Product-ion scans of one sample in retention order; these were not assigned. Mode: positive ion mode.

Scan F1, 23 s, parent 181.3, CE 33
strong (>30%): 133.0 134.0 135.0
medium (5-30%): 132.0 163.0 164.1
weak (<5%): 136.0 149.0 160.9 161.9

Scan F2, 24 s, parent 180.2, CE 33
strong (>30%): 132.9 133.9 163.0
medium (5-30%): 131.9 135.0 161.1 162.0
weak (<5%): 123.0 136.1 147.0 151.1 152.1 180.1

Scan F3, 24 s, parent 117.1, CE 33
strong (>30%): 83.8 98.8 117.0
medium (5-30%): 60.8 70.1 72.0 74.0 74.9 84.9 88.0 88.9 98.0 99.8
weak (<5%): 69.1 71.1 73.0 86.9

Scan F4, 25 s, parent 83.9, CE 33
strong (>30%): 83.8
weak (<5%): 83.0

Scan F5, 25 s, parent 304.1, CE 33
strong (>30%): 286.8
medium (5-30%): 199.2

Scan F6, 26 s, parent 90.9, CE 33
strong (>30%): 90.9
medium (5-30%): 72.8
weak (<5%): 60.8 61.9

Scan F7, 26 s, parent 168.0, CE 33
strong (>30%): 149.9 151.0
medium (5-30%): 83.9 121.0 122.0 138.8 140.0 149.0
weak (<5%): 84.9 123.1 131.1 131.9 135.0 167.9

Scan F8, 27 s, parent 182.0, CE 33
strong (>30%): 133.0 134.1 135.1
medium (5-30%): 136.0 163.1 164.1
weak (<5%): 148.8 160.9 162.0 165.1

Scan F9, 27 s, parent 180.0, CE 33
strong (>30%): 132.8 134.0 163.0
medium (5-30%): 123.0 131.9 135.0 151.1 160.9 161.9
weak (<5%): 135.9 146.9 152.1

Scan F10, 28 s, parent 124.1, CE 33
strong (>30%): 107.1 123.9
medium (5-30%): 67.9 106.1
weak (<5%): 78.9 80.9 94.9

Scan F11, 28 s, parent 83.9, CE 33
strong (>30%): 83.8

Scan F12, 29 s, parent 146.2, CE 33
strong (>30%): 71.8 129.0
medium (5-30%): 74.9 112.0 127.0 146.1
weak (<5%): 57.9 128.0

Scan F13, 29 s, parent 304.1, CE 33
strong (>30%): 286.8
medium (5-30%): 199.2 286.2
weak (<5%): 285.4

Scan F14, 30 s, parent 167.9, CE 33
strong (>30%): 121.0 149.1 150.0 151.1
medium (5-30%): 83.8 122.0 122.9 135.0 139.0 140.1
weak (<5%): 84.8 107.0 125.1 129.9 131.0 135.8 167.9

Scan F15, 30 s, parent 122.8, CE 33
strong (>30%): 104.8 123.0
medium (5-30%): 104.0

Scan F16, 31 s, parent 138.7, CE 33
strong (>30%): 120.8
medium (5-30%): 69.0 92.9 95.0 111.0 139.0
weak (<5%): 83.0 96.9 110.0 129.6

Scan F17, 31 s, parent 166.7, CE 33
strong (>30%): 148.8
medium (5-30%): 120.9 134.8
weak (<5%): 139.0 166.8

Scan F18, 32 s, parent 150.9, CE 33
strong (>30%): 132.8
medium (5-30%): 123.1 132.0 150.7

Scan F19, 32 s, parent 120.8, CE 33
strong (>30%): 102.8
medium (5-30%): 102.0
weak (<5%): 120.9

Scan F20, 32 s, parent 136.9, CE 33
strong (>30%): 92.9 118.0 136.9
medium (5-30%): 88.9 89.8 108.0 109.0 118.9
weak (<5%): 81.1 90.8 94.9 99.9 100.9 103.9 110.1 116.0

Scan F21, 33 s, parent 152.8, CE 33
strong (>30%): 133.8 134.8
medium (5-30%): 108.0 124.0 153.1
weak (<5%): 107.0 109.0 111.0 124.8 136.0

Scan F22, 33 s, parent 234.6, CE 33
strong (>30%): 189.0 215.9 217.0 234.8
medium (5-30%): 84.8 184.0 187.9 202.0 203.0 206.1 207.1
weak (<5%): 144.0 157.1 160.0 161.1 163.0 174.9 179.2 185.0 191.1 219.9 221.0

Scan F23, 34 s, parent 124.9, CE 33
strong (>30%): 106.8
medium (5-30%): 84.8 92.8 125.0
weak (<5%): 107.9

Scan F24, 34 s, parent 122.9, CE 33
strong (>30%): 104.8
medium (5-30%): 122.9

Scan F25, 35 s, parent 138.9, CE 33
strong (>30%): 92.8 120.9 139.0
medium (5-30%): 68.9 82.8 95.0 110.9 119.8 129.5
weak (<5%): 56.8 94.2 108.9 109.9 126.9

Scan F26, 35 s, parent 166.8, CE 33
strong (>30%): 148.8
medium (5-30%): 121.1 134.9 166.7
weak (<5%): 123.0 138.8 152.9

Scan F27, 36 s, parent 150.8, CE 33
strong (>30%): 132.8
medium (5-30%): 123.0 132.0 151.0

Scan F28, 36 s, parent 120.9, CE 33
strong (>30%): 103.0
medium (5-30%): 102.2
weak (<5%): 120.9

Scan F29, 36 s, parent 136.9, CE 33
strong (>30%): 118.0 119.0 136.9
medium (5-30%): 80.9 88.8 89.8 93.0 95.0 108.7
weak (<5%): 85.1 90.9 104.0 104.9 106.9 110.0 115.9 120.5

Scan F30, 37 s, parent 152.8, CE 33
strong (>30%): 133.8 134.8
medium (5-30%): 124.0 136.0 152.8
weak (<5%): 107.0 107.9 121.0 125.1

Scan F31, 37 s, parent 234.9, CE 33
strong (>30%): 215.9 216.9 234.8
medium (5-30%): 188.0 189.1 207.1
weak (<5%): 84.8 175.0 183.9 190.9 202.0 202.9 218.0

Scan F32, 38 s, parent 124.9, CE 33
strong (>30%): 124.9
medium (5-30%): 106.8
weak (<5%): 105.9

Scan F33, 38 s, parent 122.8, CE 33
strong (>30%): 122.7
weak (<5%): 104.9

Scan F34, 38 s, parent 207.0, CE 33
strong (>30%): 122.7

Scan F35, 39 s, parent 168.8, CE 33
strong (>30%): 122.8 152.1
medium (5-30%): 151.1

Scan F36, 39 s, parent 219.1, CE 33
strong (>30%): 114.7 116.7 162.1 201.1 203.2
medium (5-30%): 122.9 129.0 130.0 148.0 155.1 156.0 163.0 172.1 175.0 177.1 183.0 186.1 188.2 192.1 200.1 202.4 204.1
weak (<5%): 73.6 80.8 98.9 135.2 136.1 143.9 150.0 159.3 164.2 176.2 178.1 185.2 191.2 199.3

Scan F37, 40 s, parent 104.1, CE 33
strong (>30%): 104.0

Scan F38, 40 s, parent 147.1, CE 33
strong (>30%): 129.9

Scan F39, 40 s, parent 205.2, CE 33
strong (>30%): 169.9 187.1
medium (5-30%): 169.0 186.1
weak (<5%): 188.1

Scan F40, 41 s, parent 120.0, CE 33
strong (>30%): 73.9 101.8 119.9

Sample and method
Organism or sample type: Nicotiana tabacum
Material: leaf
Method: LC-MS positive ion mode, Thermo LTQ
Strain: White Burley
Project: M-CMV infected Nicotiana tabacum
Repository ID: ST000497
